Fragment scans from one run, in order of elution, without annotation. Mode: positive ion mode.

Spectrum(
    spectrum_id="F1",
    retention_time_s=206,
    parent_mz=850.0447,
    mz_values=np.array([808.003, 850.036, 808.985, 676.008, 655.992, 809.030, 543.948, 181.050, 191.102, 583.996, 810.021, 676.978, 169.088, 675.960, 233.128, 265.082, 127.075, 247.136, 686.327, 209.074, 227.907, 248.917, 414.128, 123.118, 161.058, 175.990, 223.138, 345.146, 433.098, 467.260, 247.925, 249.069, 312.082, 288.016, 299.916, 355.945]),
    intensity_values=np.array([1000, 276, 181, 117, 98, 98, 91, 85, 81, 65, 63, 62, 58, 58, 57, 57, 56, 55, 55, 52, 51, 51, 50, 49, 45, 45, 45, 45, 45, 45, 45, 45, 45, 44, 44, 42])
)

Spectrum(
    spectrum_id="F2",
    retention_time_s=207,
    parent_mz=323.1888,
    mz_values=np.array([155.104, 321.170, 149.094, 151.095, 133.097, 167.098, 289.189, 244.142, 191.101, 125.064, 135.043, 96.053, 261.182, 134.103, 259.181, 136.062, 208.099, 265.135, 91.051, 280.196, 303.168, 179.104, 245.150, 271.160, 117.061, 175.112, 307.146, 178.088, 223.133, 251.227, 109.062, 293.168, 287.181, 273.251, 307.181, 261.099]),
    intensity_values=np.array([1000, 962, 838, 762, 695, 695, 695, 667, 609, 571, 571, 543, 524, 505, 505, 495, 495, 495, 486, 476, 457, 448, 448, 419, 409, 409, 409, 391, 381, 381, 362, 352, 343, 333, 314, 305])
)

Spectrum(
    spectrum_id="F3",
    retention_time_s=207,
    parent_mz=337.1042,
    mz_values=np.array([337.109, 335.184, 121.038, 111.049, 223.079, 181.051, 319.151, 317.135, 196.036, 292.884, 222.139, 335.134, 321.201, 277.144, 109.063, 99.042, 306.111, 97.063, 318.228, 197.116, 180.070, 301.157, 199.144, 166.083, 313.209, 135.116, 176.076, 229.134, 245.118, 164.109, 316.127, 222.072, 335.262, 210.754]),
    intensity_values=np.array([1000, 996, 148, 127, 125, 120, 117, 101, 98, 98, 94, 94, 92, 91, 87, 83, 81, 73, 73, 70, 68, 67, 63, 58, 55, 54, 51, 50, 48, 46, 43, 38, 34, 30])
)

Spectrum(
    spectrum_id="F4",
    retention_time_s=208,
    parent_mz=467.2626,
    mz_values=np.array([467.261, 465.258, 418.093, 155.100, 259.198, 301.132, 449.210, 167.075, 449.254, 249.146, 367.201, 185.110, 151.108, 248.171, 265.116, 107.035, 177.062, 448.232, 150.138, 161.068, 275.104, 103.038, 276.123, 273.143, 423.191, 359.084, 205.053, 351.117, 225.129, 251.076, 421.163, 257.119, 269.125, 285.093, 180.135, 233.113]),
    intensity_values=np.array([1000, 585, 198, 184, 174, 174, 171, 155, 153, 145, 140, 134, 132, 124, 120, 118, 118, 116, 114, 114, 112, 110, 110, 107, 107, 105, 103, 103, 101, 101, 101, 99, 99, 99, 97, 97])
)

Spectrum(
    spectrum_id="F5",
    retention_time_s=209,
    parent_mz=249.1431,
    mz_values=np.array([249.143, 233.116, 240.952, 247.169, 115.055, 179.018, 123.079, 189.086, 165.124, 158.057, 189.915, 247.036]),
    intensity_values=np.array([1000, 126, 80, 74, 72, 69, 68, 60, 56, 44, 25, 15])
)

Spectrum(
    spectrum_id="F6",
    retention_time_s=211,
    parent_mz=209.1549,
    mz_values=np.array([149.062, 190.101, 173.129, 106.037, 175.104, 125.093, 105.068, 151.071, 193.117, 192.100, 191.177, 167.064, 181.086, 99.043, 101.057, 178.059, 134.102, 139.998, 191.143, 153.085, 121.099]),
    intensity_values=np.array([1000, 572, 565, 503, 497, 482, 428, 428, 400, 393, 386, 379, 379, 365, 365, 345, 331, 310, 296, 262, 166])
)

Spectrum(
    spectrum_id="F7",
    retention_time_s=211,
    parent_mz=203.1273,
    mz_values=np.array([203.124, 185.118, 157.119, 180.115, 173.107, 123.077, 143.051, 121.010, 97.098]),
    intensity_values=np.array([1000, 349, 122, 105, 101, 93, 93, 92, 55])
)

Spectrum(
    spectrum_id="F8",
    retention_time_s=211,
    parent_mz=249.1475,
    mz_values=np.array([188.101, 93.069, 220.129, 221.152, 231.117, 204.100]),
    intensity_values=np.array([1000, 842, 777, 684, 671, 566])
)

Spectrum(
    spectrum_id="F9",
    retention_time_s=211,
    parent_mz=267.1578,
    mz_values=np.array([165.097, 175.112, 157.049, 109.100, 190.122, 249.114, 249.160, 153.128, 210.097, 95.079, 180.079, 99.075, 123.081, 167.077, 227.209, 233.147, 119.070, 225.113, 251.158, 111.074, 265.132, 265.177]),
    intensity_values=np.array([1000, 888, 869, 785, 776, 748, 701, 664, 664, 626, 626, 514, 505, 505, 467, 449, 393, 393, 393, 355, 234, 131])
)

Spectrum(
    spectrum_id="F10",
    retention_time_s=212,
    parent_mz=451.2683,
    mz_values=np.array([449.250, 435.275, 197.115, 433.247, 415.253, 269.083, 396.164, 125.102, 249.143, 267.127, 393.222, 211.107, 97.061, 122.081, 317.077, 226.088, 167.065, 350.182, 177.050, 222.086, 283.108, 213.164, 233.121, 295.136, 258.884, 263.061, 317.181, 251.117, 318.192, 389.183, 237.120, 356.192, 175.098, 207.068, 253.069, 272.069]),
    intensity_values=np.array([1000, 663, 535, 524, 465, 460, 444, 428, 428, 422, 417, 406, 380, 380, 374, 369, 364, 353, 347, 347, 347, 337, 331, 331, 321, 321, 321, 310, 310, 305, 294, 294, 289, 283, 283, 283])
)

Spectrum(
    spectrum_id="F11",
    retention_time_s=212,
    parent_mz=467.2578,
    mz_values=np.array([465.250, 465.280, 449.249, 206.130, 251.130, 204.081, 109.099, 187.083, 369.276, 237.086, 415.259, 447.235, 465.147, 309.178, 229.100, 265.148, 252.134, 364.197, 372.090, 272.146, 283.143, 317.098, 190.138, 195.104, 324.222, 350.237, 449.206, 418.239, 250.121, 377.167, 353.205, 429.247, 266.107, 369.223, 166.060, 197.079]),
    intensity_values=np.array([1000, 542, 270, 231, 224, 210, 207, 205, 195, 193, 193, 188, 188, 183, 181, 178, 176, 176, 174, 166, 161, 161, 159, 159, 157, 157, 149, 140, 135, 135, 133, 133, 128, 128, 125, 125])
)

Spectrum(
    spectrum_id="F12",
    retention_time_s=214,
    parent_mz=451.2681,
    mz_values=np.array([449.247, 449.196, 431.232, 225.065, 171.099, 393.224, 391.233, 207.092, 435.774, 141.087, 287.033, 291.188, 147.032, 405.172, 256.111, 170.092, 90.052, 155.110, 304.078, 320.135, 151.066, 333.117, 251.086, 303.073, 389.179, 393.177, 449.291, 258.108, 164.039, 251.198, 333.152, 123.075, 337.202, 182.048, 397.217, 387.123]),
    intensity_values=np.array([1000, 365, 240, 233, 205, 202, 195, 191, 188, 186, 186, 186, 179, 179, 176, 172, 165, 160, 158, 158, 153, 151, 144, 144, 141, 141, 141, 139, 137, 134, 134, 132, 132, 129, 129, 127])
)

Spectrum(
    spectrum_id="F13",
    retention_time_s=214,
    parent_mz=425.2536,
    mz_values=np.array([425.254, 423.240, 389.199, 267.125, 405.200, 346.205, 267.163, 367.172, 190.128, 221.154, 281.092, 293.184, 101.019, 177.055, 388.115, 235.142, 181.101, 133.099, 187.116, 184.121, 157.083, 202.104, 101.060, 291.087, 373.248, 130.067, 180.099, 249.170, 306.200, 317.190, 242.144, 183.119, 345.172, 388.293, 189.138, 218.115]),
    intensity_values=np.array([1000, 865, 302, 245, 233, 215, 205, 190, 182, 177, 177, 172, 170, 167, 167, 165, 162, 160, 160, 157, 155, 155, 152, 152, 147, 142, 142, 142, 140, 140, 137, 135, 135, 135, 132, 127])
)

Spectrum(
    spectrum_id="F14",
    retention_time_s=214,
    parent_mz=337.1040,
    mz_values=np.array([337.109, 335.186, 335.151, 233.165, 110.071, 163.069, 319.110, 197.083, 99.040, 222.112, 181.080, 233.125, 324.105, 159.104, 235.101, 279.118, 295.121, 291.088, 303.192, 131.064, 241.163, 220.123, 317.176, 217.123, 232.134, 318.181, 229.081, 254.075, 235.176, 249.136, 321.188, 259.184, 229.056, 315.983, 313.209]),
    intensity_values=np.array([1000, 337, 293, 139, 133, 121, 116, 109, 108, 103, 101, 96, 95, 91, 90, 90, 90, 88, 88, 86, 83, 80, 80, 71, 70, 68, 63, 60, 58, 56, 55, 48, 40, 36, 22])
)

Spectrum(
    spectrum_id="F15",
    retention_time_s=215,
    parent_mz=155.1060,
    mz_values=np.array([155.110, 95.087, 137.099, 109.103, 110.106, 145.066, 101.060, 99.047, 97.064, 127.113, 113.065, 138.102, 113.966]),
    intensity_values=np.array([1000, 569, 242, 193, 107, 70, 60, 56, 54, 51, 47, 44, 33])
)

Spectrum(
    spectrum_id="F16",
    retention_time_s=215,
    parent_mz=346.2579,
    mz_values=np.array([346.253, 232.161, 171.113, 309.205, 167.142, 120.088, 191.109, 139.111, 249.091, 310.216, 138.051, 196.140, 317.079, 182.052, 197.112, 251.197, 313.121, 255.132, 175.151, 193.154, 240.158, 223.137, 155.106, 100.051, 327.139, 219.128, 289.142, 239.094, 264.197, 144.135, 166.130, 176.114, 189.110, 312.247, 169.040, 229.129]),
    intensity_values=np.array([1000, 367, 338, 321, 284, 261, 252, 246, 241, 238, 229, 229, 218, 209, 198, 189, 189, 186, 183, 183, 183, 181, 178, 175, 175, 172, 169, 166, 166, 163, 155, 155, 155, 155, 149, 143])
)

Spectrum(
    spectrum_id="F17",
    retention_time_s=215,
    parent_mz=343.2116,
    mz_values=np.array([181.053, 163.083, 343.216, 163.060, 309.168, 291.184, 193.068, 238.149, 237.138, 181.161, 225.137, 243.168, 325.215, 311.102, 278.178, 199.056, 240.093, 189.136, 225.119, 138.023, 143.115, 187.112, 140.082, 299.124, 327.188, 99.040, 324.201, 243.148, 341.252, 307.193, 103.056, 271.103, 326.267, 290.184, 273.146, 119.084]),
    intensity_values=np.array([1000, 806, 588, 519, 472, 440, 403, 366, 356, 352, 324, 319, 319, 315, 306, 301, 287, 282, 264, 259, 255, 255, 250, 250, 250, 245, 241, 236, 231, 227, 222, 222, 222, 208, 199, 194])
)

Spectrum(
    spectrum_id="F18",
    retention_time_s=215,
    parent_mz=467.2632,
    mz_values=np.array([467.261, 465.249, 465.204, 251.123, 423.332, 209.117, 295.128, 84.040, 149.097, 305.169, 322.183, 405.180, 225.099, 237.101, 113.054, 235.131, 181.042, 309.177, 157.095, 265.137, 119.088, 352.189, 447.284, 309.090, 126.095, 409.233, 287.087, 307.159, 325.157, 343.213, 349.169, 261.136, 285.071, 405.239, 451.266, 223.092]),
    intensity_values=np.array([1000, 793, 193, 160, 120, 114, 109, 106, 99, 90, 89, 88, 87, 86, 81, 81, 76, 75, 74, 74, 73, 73, 73, 70, 69, 69, 67, 67, 67, 65, 65, 62, 61, 61, 60, 58])
)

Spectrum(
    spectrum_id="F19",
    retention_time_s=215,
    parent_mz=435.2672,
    mz_values=np.array([307.165, 245.142, 433.206, 188.113, 361.182, 313.116, 308.169, 193.127, 350.178, 399.224, 129.058, 167.069, 417.235, 282.135, 287.112, 321.196, 349.174, 378.229, 85.063, 405.152, 184.104, 189.128, 389.181, 265.114, 173.055, 202.134, 350.153, 155.069, 248.132, 379.198, 315.099, 213.054, 135.089, 171.123, 184.078, 263.139]),
    intensity_values=np.array([1000, 989, 939, 611, 600, 589, 572, 561, 550, 483, 450, 439, 439, 428, 417, 417, 417, 405, 389, 389, 383, 378, 378, 356, 344, 339, 339, 333, 333, 333, 328, 322, 317, 311, 311, 305])
)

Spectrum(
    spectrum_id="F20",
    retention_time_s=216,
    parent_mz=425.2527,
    mz_values=np.array([423.243, 143.105, 191.140, 267.151, 187.114, 351.211, 139.077, 107.047, 241.092, 261.115, 307.090, 283.150, 181.094, 193.126, 309.200, 180.076, 263.118, 173.061, 193.093, 256.075, 337.126, 177.104, 180.994, 217.141, 409.172, 262.157, 313.139, 125.099, 388.225, 167.105, 135.044, 293.161, 345.236, 407.242, 85.066, 127.072]),
    intensity_values=np.array([1000, 575, 396, 396, 344, 279, 276, 266, 257, 253, 234, 227, 224, 221, 221, 208, 208, 201, 198, 195, 192, 185, 185, 185, 185, 182, 182, 179, 179, 175, 169, 169, 169, 169, 166, 166])
)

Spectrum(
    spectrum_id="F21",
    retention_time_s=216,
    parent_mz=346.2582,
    mz_values=np.array([346.261, 177.090, 313.166, 311.219, 232.166, 309.210, 344.253, 299.128, 292.205, 160.131, 273.183, 222.166, 153.093, 205.128, 344.232, 165.075, 181.050, 329.206, 179.084, 246.159, 163.040, 164.081, 337.131, 210.161, 109.099, 189.111, 214.151, 281.124, 295.155, 316.157, 95.047, 121.103, 327.132, 236.015, 329.241, 95.084]),
    intensity_values=np.array([1000, 447, 295, 266, 259, 259, 230, 188, 170, 167, 167, 161, 158, 158, 158, 154, 150, 147, 145, 145, 138, 138, 134, 130, 121, 121, 118, 118, 118, 118, 114, 112, 109, 107, 107, 103])
)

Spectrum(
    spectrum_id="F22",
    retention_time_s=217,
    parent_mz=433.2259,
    mz_values=np.array([307.182, 433.229, 361.185, 349.183, 197.128, 205.095, 431.253, 431.203, 122.033, 347.088, 187.150, 181.053, 379.213, 369.182, 299.184, 413.235, 161.108, 107.050, 192.145, 163.078, 169.092, 98.104, 233.172, 139.050, 197.172, 168.156, 414.210, 131.048, 151.037, 245.133, 359.129, 359.253, 378.188, 143.103, 222.158, 337.168]),
    intensity_values=np.array([1000, 496, 377, 299, 288, 275, 267, 259, 218, 205, 202, 199, 197, 191, 183, 183, 178, 172, 172, 170, 170, 167, 164, 159, 159, 154, 154, 143, 143, 143, 143, 135, 135, 132, 132, 132])
)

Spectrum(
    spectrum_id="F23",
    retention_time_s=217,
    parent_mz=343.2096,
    mz_values=np.array([163.077, 181.056, 343.215, 291.202, 105.027, 99.047, 241.143, 327.218, 177.094, 325.212, 109.061, 225.148, 181.026, 165.085, 238.089, 161.102, 199.057, 227.133, 198.153, 127.093, 203.102, 219.088, 232.165, 253.061, 97.064, 168.068, 281.044, 311.144, 327.170, 81.073, 317.121, 107.044, 259.235, 101.058, 133.068, 254.097]),
    intensity_values=np.array([1000, 956, 583, 439, 408, 388, 373, 360, 334, 322, 315, 296, 283, 280, 277, 258, 258, 236, 233, 229, 226, 213, 210, 210, 207, 204, 204, 194, 191, 188, 182, 178, 175, 172, 172, 172])
)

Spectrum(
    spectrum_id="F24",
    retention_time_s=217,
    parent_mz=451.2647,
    mz_values=np.array([451.270, 449.258, 173.132, 449.213, 181.091, 179.076, 209.139, 243.148, 432.248, 241.225, 245.135, 236.107, 405.210, 307.200, 233.163, 248.102, 227.092, 267.170, 283.152, 352.205, 351.180, 165.094, 222.130, 335.135, 389.186, 176.073, 423.211, 86.100, 275.137, 391.208, 351.216, 417.219, 251.128, 253.143, 349.206, 417.260]),
    intensity_values=np.array([1000, 334, 86, 82, 79, 73, 66, 64, 60, 59, 59, 58, 57, 53, 52, 52, 51, 50, 50, 50, 49, 48, 48, 47, 47, 44, 43, 42, 42, 42, 41, 41, 40, 40, 40, 40])
)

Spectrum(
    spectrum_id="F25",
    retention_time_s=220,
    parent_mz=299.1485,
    mz_values=np.array([107.049, 297.153, 105.074, 239.245, 103.075, 113.063, 185.112, 199.072, 133.067, 134.075, 283.245, 135.091, 209.007, 258.248, 283.271, 157.121, 194.067, 211.122, 191.107, 283.145, 108.049, 148.957, 211.087, 258.071, 208.073, 251.999, 227.095, 281.166, 237.228, 281.234, 211.064, 257.240, 219.070, 205.135, 211.055, 266.701]),
    intensity_values=np.array([1000, 804, 631, 617, 602, 579, 556, 534, 526, 519, 489, 474, 444, 444, 444, 436, 421, 421, 413, 406, 391, 391, 383, 353, 331, 331, 323, 308, 286, 278, 271, 271, 256, 241, 188, 188])
)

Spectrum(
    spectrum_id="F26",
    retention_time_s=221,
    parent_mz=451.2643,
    mz_values=np.array([451.269, 449.252, 177.104, 133.084, 435.264, 251.133, 249.107, 219.120, 165.090, 449.190, 309.135, 396.262, 405.208, 243.133, 413.220, 206.085, 375.200, 432.249, 319.141, 414.224, 225.078, 397.234, 227.124, 345.216, 237.140, 248.170, 437.255, 353.212, 191.073, 284.177, 343.233, 363.257, 378.241, 271.054, 331.187, 391.166]),
    intensity_values=np.array([1000, 291, 101, 96, 81, 73, 70, 66, 65, 63, 62, 62, 57, 54, 53, 52, 52, 52, 51, 51, 50, 50, 50, 50, 48, 48, 47, 46, 46, 46, 45, 44, 44, 43, 43, 43])
)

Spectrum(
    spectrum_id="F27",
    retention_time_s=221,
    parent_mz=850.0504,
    mz_values=np.array([808.018, 809.032, 807.922, 808.934, 810.033, 299.934, 483.260, 543.984, 441.158, 209.135, 271.074, 467.167, 435.245, 340.901, 696.015, 233.084, 498.286, 746.326, 431.939, 229.132, 265.102, 165.081, 265.133, 369.230, 487.251, 107.087, 193.079, 676.029, 505.259, 149.096, 520.143, 538.201, 413.151, 451.283, 221.090, 369.989]),
    intensity_values=np.array([1000, 329, 238, 134, 131, 121, 115, 112, 106, 101, 97, 93, 92, 89, 89, 88, 86, 85, 81, 80, 80, 76, 76, 76, 76, 75, 75, 75, 73, 72, 72, 72, 71, 71, 70, 70])
)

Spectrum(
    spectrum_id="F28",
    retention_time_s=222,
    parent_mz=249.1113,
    mz_values=np.array([249.113, 219.067, 185.123, 231.149, 113.027, 215.149, 210.105, 215.171, 109.068, 232.106]),
    intensity_values=np.array([1000, 135, 81, 70, 64, 61, 59, 54, 43, 24])
)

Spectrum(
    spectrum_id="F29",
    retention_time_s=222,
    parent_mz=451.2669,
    mz_values=np.array([451.271, 449.254, 449.223, 195.097, 175.095, 433.238, 139.052, 94.073, 215.126, 211.091, 229.113, 333.176, 236.054, 167.105, 287.167, 149.097, 263.129, 335.180, 215.143, 288.187, 273.149, 195.062, 347.192, 393.236, 371.195, 435.254, 235.135, 242.079, 203.146, 381.145, 243.096, 245.110, 310.121, 175.122, 256.155, 298.185]),
    intensity_values=np.array([1000, 329, 196, 101, 93, 90, 80, 79, 76, 70, 70, 69, 68, 67, 65, 61, 59, 59, 58, 58, 57, 56, 56, 56, 52, 52, 51, 51, 50, 49, 49, 49, 49, 48, 48, 48])
)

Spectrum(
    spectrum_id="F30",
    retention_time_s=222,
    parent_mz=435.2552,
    mz_values=np.array([433.243, 177.091, 161.062, 418.269, 139.078, 213.172, 243.115, 416.223, 389.203, 124.034, 325.135, 95.049, 205.096, 333.144, 232.048, 305.204, 91.056, 420.257, 433.170, 299.089, 190.062, 323.138, 191.145, 289.204, 375.200, 417.311, 238.134, 267.160, 239.108, 378.235, 165.093, 416.278, 209.121, 269.075, 232.076, 307.094]),
    intensity_values=np.array([1000, 663, 577, 571, 558, 509, 497, 497, 491, 485, 473, 460, 460, 448, 436, 436, 423, 405, 399, 393, 374, 368, 362, 356, 356, 356, 344, 344, 337, 337, 331, 331, 325, 325, 319, 319])
)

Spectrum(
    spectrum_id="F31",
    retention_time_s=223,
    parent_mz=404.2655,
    mz_values=np.array([404.265, 251.123, 167.069, 351.220, 112.083, 159.105, 339.056, 341.091, 271.150, 315.169, 183.104, 275.109, 81.065, 154.095, 227.133, 324.147, 125.101, 263.161, 293.086, 183.146, 121.063, 171.079, 188.110, 222.088, 248.097, 225.081, 261.069, 99.044, 275.044, 384.229, 224.047, 291.097, 369.178, 383.162, 179.153, 216.128]),
    intensity_values=np.array([1000, 728, 684, 575, 408, 390, 368, 368, 364, 364, 360, 351, 329, 312, 312, 307, 298, 298, 294, 290, 272, 272, 272, 268, 268, 259, 254, 250, 250, 250, 241, 241, 241, 241, 232, 228])
)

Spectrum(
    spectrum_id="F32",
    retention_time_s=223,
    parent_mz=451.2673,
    mz_values=np.array([451.269, 449.250, 435.264, 215.130, 299.091, 225.115, 449.298, 251.092, 89.059, 335.190, 211.093, 389.197, 289.177, 274.919, 136.119, 250.152, 104.074, 99.046, 183.084, 273.063, 229.168, 428.144, 332.132, 431.230, 335.128, 155.106, 191.110, 398.273, 244.126, 367.258, 347.176, 371.216, 163.111, 197.121, 245.136, 271.099]),
    intensity_values=np.array([1000, 404, 126, 112, 97, 89, 87, 64, 61, 60, 57, 55, 55, 54, 53, 53, 52, 51, 51, 50, 49, 49, 46, 46, 46, 45, 45, 45, 43, 43, 42, 42, 42, 42, 42, 42])
)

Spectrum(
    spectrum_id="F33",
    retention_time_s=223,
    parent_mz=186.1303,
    mz_values=np.array([163.115, 181.130, 97.027, 165.089, 127.090, 93.066, 114.970, 167.103, 170.053, 173.119]),
    intensity_values=np.array([1000, 220, 190, 179, 176, 143, 143, 141, 141, 118])
)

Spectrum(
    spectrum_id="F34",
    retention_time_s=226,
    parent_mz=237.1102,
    mz_values=np.array([126.093, 109.065, 206.069, 174.127, 170.108, 195.107, 193.014, 157.097, 177.090, 219.134, 133.056, 173.130]),
    intensity_values=np.array([1000, 854, 831, 787, 708, 651, 584, 539, 472, 449, 382, 371])
)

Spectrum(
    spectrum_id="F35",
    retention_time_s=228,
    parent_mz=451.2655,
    mz_values=np.array([449.254, 393.234, 252.126, 209.081, 433.263, 417.271, 449.165, 119.090, 205.132, 317.210, 109.068, 227.113, 239.094, 143.112, 184.068, 111.079, 263.158, 423.265, 101.059, 121.063, 167.075, 338.172, 251.135, 345.196, 187.110, 275.123, 390.213, 246.154, 416.272, 238.148, 267.156, 448.206, 331.226, 408.293, 123.043, 153.131]),
    intensity_values=np.array([1000, 337, 328, 322, 297, 285, 276, 267, 267, 255, 239, 236, 227, 224, 224, 208, 208, 208, 206, 206, 206, 199, 196, 196, 190, 187, 187, 184, 184, 178, 178, 178, 169, 166, 163, 163])
)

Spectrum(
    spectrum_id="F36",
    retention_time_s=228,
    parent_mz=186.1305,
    mz_values=np.array([186.129, 168.107, 163.115, 127.093, 181.126, 121.097, 164.112, 144.136, 99.063, 125.091, 167.071]),
    intensity_values=np.array([1000, 510, 476, 323, 288, 257, 257, 215, 177, 167, 118])
)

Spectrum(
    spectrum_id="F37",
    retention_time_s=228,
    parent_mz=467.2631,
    mz_values=np.array([467.266, 465.249, 251.126, 464.239, 451.231, 285.125, 96.061, 309.216, 431.246, 453.286, 267.164, 336.220, 335.233, 337.174, 185.132, 233.086, 183.120, 165.066, 117.051, 138.062, 134.050, 251.055, 127.109, 156.075, 179.138, 379.206, 149.047, 169.085, 266.158, 121.063, 322.217, 349.150, 432.193, 147.118, 254.129, 268.189]),
    intensity_values=np.array([1000, 594, 120, 119, 115, 104, 103, 97, 94, 94, 93, 92, 90, 89, 88, 88, 87, 86, 83, 83, 82, 82, 81, 81, 79, 79, 78, 75, 73, 71, 71, 71, 71, 70, 70, 70])
)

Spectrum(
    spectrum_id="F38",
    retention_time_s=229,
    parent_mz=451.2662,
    mz_values=np.array([451.273, 449.254, 335.189, 433.261, 191.106, 127.073, 393.222, 251.125, 81.072, 368.235, 295.158, 218.117, 250.141, 375.188, 418.222, 265.140, 293.212, 217.081, 387.293, 133.082, 309.200, 109.067, 431.231, 228.128, 391.205, 175.107, 156.100, 284.160, 123.036, 256.099, 227.119, 231.177, 286.085, 233.151, 190.087, 239.079]),
    intensity_values=np.array([1000, 202, 199, 120, 98, 88, 81, 75, 60, 60, 58, 57, 57, 57, 57, 56, 56, 54, 54, 53, 53, 53, 53, 52, 51, 50, 50, 50, 48, 47, 47, 46, 46, 45, 44, 44])
)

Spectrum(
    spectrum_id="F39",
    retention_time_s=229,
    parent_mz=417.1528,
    mz_values=np.array([191.068, 181.049, 399.212, 263.096, 187.097, 205.084, 223.121, 209.084, 359.145, 157.102, 216.085, 183.105, 195.068, 318.181, 323.199, 388.161, 162.069, 367.119, 231.136, 301.080, 166.010, 209.057, 385.129, 109.066, 341.146, 121.105, 131.048, 191.144, 221.098, 187.075, 344.127, 383.244, 213.120, 192.076, 193.119, 202.065]),
    intensity_values=np.array([1000, 452, 278, 263, 227, 206, 202, 180, 180, 178, 176, 174, 170, 166, 163, 163, 161, 161, 157, 157, 155, 155, 155, 153, 149, 144, 144, 144, 144, 142, 142, 142, 138, 134, 132, 132])
)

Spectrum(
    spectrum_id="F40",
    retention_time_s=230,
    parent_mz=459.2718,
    mz_values=np.array([416.261, 459.268, 417.269, 154.118, 381.229, 172.129, 245.138, 399.240, 443.224, 137.094, 107.051, 425.246, 441.261, 457.205, 197.114, 398.257, 211.132, 263.122, 431.174, 217.118, 317.069, 162.062, 305.147, 441.297, 203.106, 199.095, 348.223, 228.156, 407.237, 214.178, 297.168, 267.153, 277.125, 239.126, 279.159, 183.099]),
    intensity_values=np.array([1000, 619, 416, 407, 384, 358, 355, 299, 273, 265, 253, 244, 244, 235, 227, 221, 215, 212, 206, 203, 203, 201, 198, 198, 195, 192, 189, 186, 180, 177, 177, 172, 172, 169, 169, 166])
)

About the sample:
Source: Homo sapiens
Acquired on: maXis
Preparation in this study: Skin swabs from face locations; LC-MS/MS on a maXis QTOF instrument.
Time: day 1, 4 hours after first use
Treatment: Colgate facial cleanser
Material: facial skin swab
Dataset: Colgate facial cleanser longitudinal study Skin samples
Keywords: Facial cleanser, skin, temporal
